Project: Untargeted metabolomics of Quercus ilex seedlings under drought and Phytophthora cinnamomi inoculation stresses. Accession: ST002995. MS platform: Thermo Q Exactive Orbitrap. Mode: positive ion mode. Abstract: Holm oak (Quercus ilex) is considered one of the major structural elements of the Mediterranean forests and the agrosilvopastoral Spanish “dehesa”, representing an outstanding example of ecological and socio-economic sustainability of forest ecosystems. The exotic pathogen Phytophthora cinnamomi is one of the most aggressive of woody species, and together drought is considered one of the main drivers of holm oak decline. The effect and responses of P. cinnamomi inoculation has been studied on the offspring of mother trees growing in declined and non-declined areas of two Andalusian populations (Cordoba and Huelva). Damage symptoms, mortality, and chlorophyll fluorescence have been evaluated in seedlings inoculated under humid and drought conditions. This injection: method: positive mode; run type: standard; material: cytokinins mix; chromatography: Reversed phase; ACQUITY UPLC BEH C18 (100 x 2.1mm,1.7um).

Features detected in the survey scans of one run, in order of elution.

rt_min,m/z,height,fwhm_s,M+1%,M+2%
10.57,130.9650,4.9e5,33,-,-
10.57,427.3027,4.4e5,10,-,-
10.57,139.0633,1.7e5,6,-,-
10.59,116.9817,1.1e6,22,-,-
10.59,74.0680,4.8e5,126,-,-
10.59,117.0908,3.0e5,37,-,-
10.59,281.2087,2.5e5,9,-,-
10.61,305.2449,1.3e6,43,20,-
10.61,405.2031,6.5e5,6,-,-
10.61,265.0229,2.7e5,209,-,-
10.61,246.9888,1.9e5,6,-,-
10.63,220.9669,2.2e5,5,-,-
10.64,87.0830,3.0e5,8,-,-
10.65,116.9823,1.1e6,9,-,-
10.65,371.1622,5.8e5,8,-,-
10.65,132.0654,2.4e5,20,-,-
10.65,272.1854,1.8e5,5,-,-
10.67,281.2449,6.7e5,4,-,-
10.67,336.2588,4.3e5,3,-,-
10.67,244.9009,2.2e5,7,-,-
10.68,395.2762,4.3e5,5,-,-
10.68,107.0701,3.6e5,5,-,-
10.68,109.0622,2.5e5,12,-,-
10.68,197.0418,2.3e5,6,-,-
10.69,589.4280,1.2e6,6,24,-
10.69,540.4465,7.7e5,4,-,-
10.69,633.4544,6.9e5,6,-,-
10.69,151.0962,6.3e5,5,-,-
10.69,339.1573,3.8e5,3,-,-
10.69,123.0915,1.9e5,4,-,-
10.69,424.8453,1.7e5,10,-,-
10.71,408.3678,1.2e6,4,-,-
10.71,303.2316,1.1e6,3,-,-
10.71,496.4202,9.0e5,5,-,-
10.71,452.3941,9.0e5,4,-,-
10.71,364.3416,8.2e5,3,-,-
10.71,391.3413,6.1e5,4,-,-
10.71,351.2867,4.3e5,9,-,-
10.71,89.0595,2.6e5,5,-,-
10.71,363.2865,1.8e5,7,-,-
10.72,140.9955,3.1e5,25,-,-
10.72,251.1250,2.5e5,15,-,-
10.73,161.0958,5.0e5,2,-,-
10.73,331.2086,4.2e5,23,-,-
10.73,133.0395,2.7e5,4,-,-
10.73,647.4580,2.0e5,10,-,-
10.74,347.2552,5.9e5,5,-,-
10.74,301.1591,2.4e5,6,-,-
10.76,89.9608,3.1e5,215,-,-
10.76,346.9573,2.6e5,81,-,-
10.76,235.0097,1.9e5,10,-,-
10.77,369.2398,1.2e6,3,-,-
10.77,292.2608,1.2e6,3,-,-
10.77,116.9900,9.0e5,9,-,-
10.77,270.2788,5.2e5,3,-,-
10.78,180.9999,2.0e5,7,-,-
10.80,325.2112,1.0e6,3,-,-
10.80,164.0012,2.7e5,39,-,-
10.81,258.9266,2.8e5,17,-,-
10.81,301.1230,2.4e5,20,-,-
10.81,237.0738,2.4e5,6,-,-
10.81,425.2140,2.0e5,10,-,-
10.82,116.9814,1.2e6,28,-,-
10.82,183.0423,2.0e5,6,-,-
10.84,200.9736,2.7e5,22,-,-
10.84,128.1432,2.7e5,11,-,-
10.84,764.8334,2.3e5,6,-,-
10.84,124.0756,1.8e5,9,-,-
10.85,365.3023,1.3e6,4,-,-
10.85,104.1068,2.2e5,14,-,-
10.85,127.0344,1.9e5,5,-,-
10.86,367.2814,9.9e5,8,-,-
10.86,365.2659,5.8e5,8,-,-
10.88,383.2036,2.6e5,32,-,-
10.89,116.9901,1.0e6,10,-,-
10.89,207.0990,2.2e5,9,-,-
10.89,191.0676,2.0e5,6,-,-
10.89,690.8287,2.0e5,6,-,-
10.89,579.2922,2.0e5,6,-,-
10.90,305.2448,1.3e6,4,-,-
10.90,201.0997,4.2e5,45,-,-
10.90,133.0292,3.4e5,48,-,-
10.90,349.2709,3.3e5,28,-,-
10.90,244.9007,2.3e5,6,-,-
10.90,213.0731,2.3e5,28,-,-
10.92,116.9823,1.2e6,13,-,-
10.92,165.9877,3.1e5,188,-,-
10.92,238.9069,2.4e5,7,-,-
10.93,447.2562,4.6e5,5,-,-
10.93,197.0419,2.9e5,9,-,-
10.93,223.1666,2.5e5,27,-,-
10.93,167.9879,2.3e5,6,-,-
10.93,284.8888,2.2e5,7,-,-
10.93,101.0993,2.0e5,6,-,-
10.94,315.2293,1.0e6,3,-,-
10.94,130.9648,4.5e5,7,-,-
10.94,124.9374,2.5e5,9,-,-
10.94,285.1307,2.3e5,24,-,-
10.94,301.1231,2.1e5,7,-,-
10.94,150.0082,1.9e5,6,-,-
10.97,272.1855,2.6e5,10,-,-
10.97,150.0180,2.6e5,10,-,-
10.97,146.9119,2.4e5,26,-,-
10.98,270.9101,3.1e5,44,-,-
10.99,356.8580,2.8e5,9,-,-
10.99,176.1279,2.4e5,5,-,-
11.01,109.0622,2.1e5,10,-,-
11.01,124.0756,2.0e5,7,-,-
11.02,130.9643,4.5e5,9,-,-
11.02,103.0752,2.6e5,7,-,-
11.02,101.0993,2.3e5,6,-,-
11.02,143.9504,2.2e5,11,-,-
11.03,332.2921,1.2e6,4,-,-
11.03,436.3416,1.0e6,2,-,-
11.03,116.9822,9.2e5,3,-,-
11.03,310.3102,4.6e5,5,-,-
11.06,116.9902,1.1e6,20,-,-
11.06,548.6127,5.3e5,5,-,-
11.06,133.0394,3.7e5,33,-,-
11.06,159.9821,2.8e5,6,-,-
11.06,167.0665,2.1e5,9,-,-
11.07,106.9994,3.8e5,42,-,-
11.07,133.0388,2.7e5,21,-,-
11.07,385.1780,2.6e5,5,-,-
11.09,130.9649,4.4e5,17,-,-
11.10,201.0995,5.4e5,8,-,-
11.10,140.9955,2.7e5,6,-,-
11.10,152.0458,2.5e5,12,-,-
11.11,249.1841,2.7e5,3,-,-
11.11,351.2503,2.2e5,10,-,-
11.14,427.2815,2.8e5,6,-,-
11.14,167.9880,2.7e5,10,-,-
11.14,758.8163,1.9e5,6,-,-
11.15,399.2409,2.6e5,6,-,-
11.17,298.9534,3.0e5,13,-,-
11.18,76.0755,2.4e5,6,-,-
11.19,153.9482,3.0e5,9,-,-
11.19,124.9374,2.4e5,10,-,-
11.19,361.2344,2.2e5,13,-,-
11.21,150.9687,2.6e5,12,-,-
11.21,150.1276,2.5e5,17,-,-
11.21,192.1593,2.3e5,13,-,-
11.21,425.2142,2.0e5,6,-,-
11.22,331.2086,4.5e5,57,-,-
11.22,295.1877,3.2e5,46,-,-
11.22,271.1514,3.1e5,46,-,-
11.22,266.9271,2.4e5,5,-,-
11.22,128.1432,2.2e5,6,-,-
11.23,238.9070,3.1e5,31,-,-
11.23,267.2681,3.0e5,38,-,-
11.23,192.9793,2.6e5,10,-,-
11.23,272.1853,2.3e5,5,-,-
11.23,246.9888,2.2e5,10,-,-
11.24,123.0996,2.2e5,6,-,-
11.26,155.0008,3.3e5,37,-,-
11.27,116.9817,1.3e6,17,-,-
11.27,334.3076,1.1e6,4,-,-
11.27,207.0989,2.9e5,7,-,-
11.27,223.1666,2.5e5,6,-,-
11.27,479.2609,2.3e5,7,-,-
11.27,281.2085,2.1e5,5,-,-
11.30,133.0301,4.0e5,13,-,-
11.30,265.0229,3.5e5,28,-,-
11.30,509.2847,3.2e5,6,-,-
11.30,503.2674,3.0e5,5,-,-
11.30,200.9736,2.8e5,9,-,-
11.30,180.9997,2.7e5,10,-,-
11.30,214.9987,2.2e5,4,-,-
11.31,478.3887,9.5e5,9,41,-
11.31,859.6051,3.2e5,4,-,-
11.31,216.9793,2.7e5,9,-,-
11.32,464.3732,4.6e5,9,-,-
11.32,492.4039,2.9e5,5,-,-
11.34,304.9325,3.0e5,41,-,-
11.34,249.1842,2.8e5,9,-,-
11.35,634.8753,5.6e5,113,-,-
11.35,433.3304,4.4e5,6,-,-
11.35,243.1062,3.2e5,87,-,-
11.35,429.3182,2.9e5,9,-,-
11.35,325.2347,2.3e5,10,-,-
11.35,167.9880,2.3e5,6,-,-
11.35,76.0756,2.3e5,6,-,-
11.36,130.9650,4.6e5,8,-,-
11.36,140.9616,2.9e5,12,-,-
11.38,283.1879,2.8e5,9,-,-
11.38,298.9535,2.3e5,6,-,-
11.38,266.9272,2.3e5,5,-,-
11.39,188.0608,5.8e5,148,-,-
11.39,106.9994,3.4e5,9,-,-
11.39,758.8162,3.4e5,9,-,-
11.39,566.8376,2.9e5,11,-,-
11.39,471.2867,2.7e5,4,-,-
11.39,328.1589,2.6e5,18,-,-
11.39,84.0806,2.6e5,29,-,-
11.42,149.0169,1.2e6,23,-,-
11.42,150.0179,2.5e5,9,-,-
11.42,192.1594,2.5e5,6,-,-
11.42,150.1276,2.2e5,6,-,-
11.42,297.1671,2.1e5,13,-,-
11.43,304.8944,4.9e5,126,-,-
